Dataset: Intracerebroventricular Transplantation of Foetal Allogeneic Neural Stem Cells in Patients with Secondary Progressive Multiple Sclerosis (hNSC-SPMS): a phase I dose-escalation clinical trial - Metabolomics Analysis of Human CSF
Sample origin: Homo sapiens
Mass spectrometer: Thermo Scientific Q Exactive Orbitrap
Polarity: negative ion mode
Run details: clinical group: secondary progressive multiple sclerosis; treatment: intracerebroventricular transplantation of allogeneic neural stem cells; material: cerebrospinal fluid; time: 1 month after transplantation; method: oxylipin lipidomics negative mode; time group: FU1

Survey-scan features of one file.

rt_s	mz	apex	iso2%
346	642.015	3.1e4	-
346	701.074	2.9e4	-
346	305.964	2.6e4	-
346	713.057	1.8e4	-
347	415.092	6.2e4	-
347	571.111	5.9e4	83
347	301.006	4.5e4	-
347	593.479	4.5e4	-
347	450.079	3.2e4	-
347	755.192	2.6e4	-
347	317.018	2.5e4	-
347	585.099	2.2e4	-
347	193.061	1.9e4	-
347	240.064	2.2e5	-
347	719.149	1.8e5	99
347	343.053	3.0e4	-
347	156.980	2.0e4	-
347	122.043	1.9e4	-
347	167.019	8.7e4	-
347	210.066	8.7e4	-
347	317.071	6.9e4	-
347	773.204	5.6e4	-
347	746.168	5.6e4	-
347	150.988	5.0e4	-
347	164.821	4.9e4	-
348	224.031	2.4e5	-
348	164.818	9.8e4	-
348	165.261	8.5e4	-
348	643.105	1.1e5	-
348	639.128	7.4e4	-
348	169.034	4.5e4	-
348	115.014	2.2e4	-
348	734.096	2.0e5	44
348	255.233	1.7e5	-
348	490.996	1.4e5	31
348	357.014	1.3e5	-
348	756.114	1.2e5	71
348	448.064	6.9e4	-
348	677.094	5.1e4	-
348	741.117	4.8e4	-
348	755.133	4.1e4	-
348	281.249	3.8e4	-
348	403.306	3.6e4	-
348	159.040	3.6e4	-
348	600.060	2.3e4	-
349	447.064	1.3e5	-
349	595.494	5.0e4	-
349	449.061	2.8e4	-
349	667.141	1.6e5	-
349	686.151	8.8e4	-
349	687.149	6.5e4	-
349	797.127	1.2e5	-
349	685.152	1.1e5	-
349	723.126	5.9e4	-
349	721.127	5.5e4	-
349	565.109	3.2e4	-
350	795.167	9.9e4	-
350	793.169	9.8e4	-
350	794.169	8.3e4	-
350	283.086	6.4e4	-
350	222.680	4.2e4	-
350	625.148	1.8e5	45
350	676.096	1.4e5	-
350	715.126	1.3e5	-
350	761.150	1.2e5	62
350	206.996	3.3e4	-
350	239.444	2.8e4	-
350	261.135	1.9e4	-
350	579.070	2.4e5	25
350	655.067	1.2e5	38
350	799.125	7.8e4	-
350	581.105	6.0e4	-
350	463.059	3.1e4	-
351	657.158	1.8e5	-
351	734.065	1.1e5	-
351	565.016	5.4e4	-
351	210.124	2.2e4	-
351	520.104	1.5e5	-
351	750.134	3.2e4	-
351	115.014	2.6e4	-
351	141.029	2.2e4	-
352	653.086	2.4e5	-
352	713.054	4.4e4	-
352	729.086	2.8e4	-
352	242.104	1.9e4	-
353	108.027	2.2e4	-
353	779.116	1.7e5	81
353	126.018	2.0e4	-
353	124.058	1.9e4	-
353	654.087	1.5e5	30
353	283.264	1.1e5	-
353	154.097	2.4e4	-
353	187.098	2.0e4	-
353	117.008	1.8e4	-
354	773.206	4.2e4	-
354	767.209	3.3e4	-
354	107.035	2.9e4	-
354	719.149	1.3e5	85
354	752.194	7.9e4	43
354	766.208	3.6e4	-
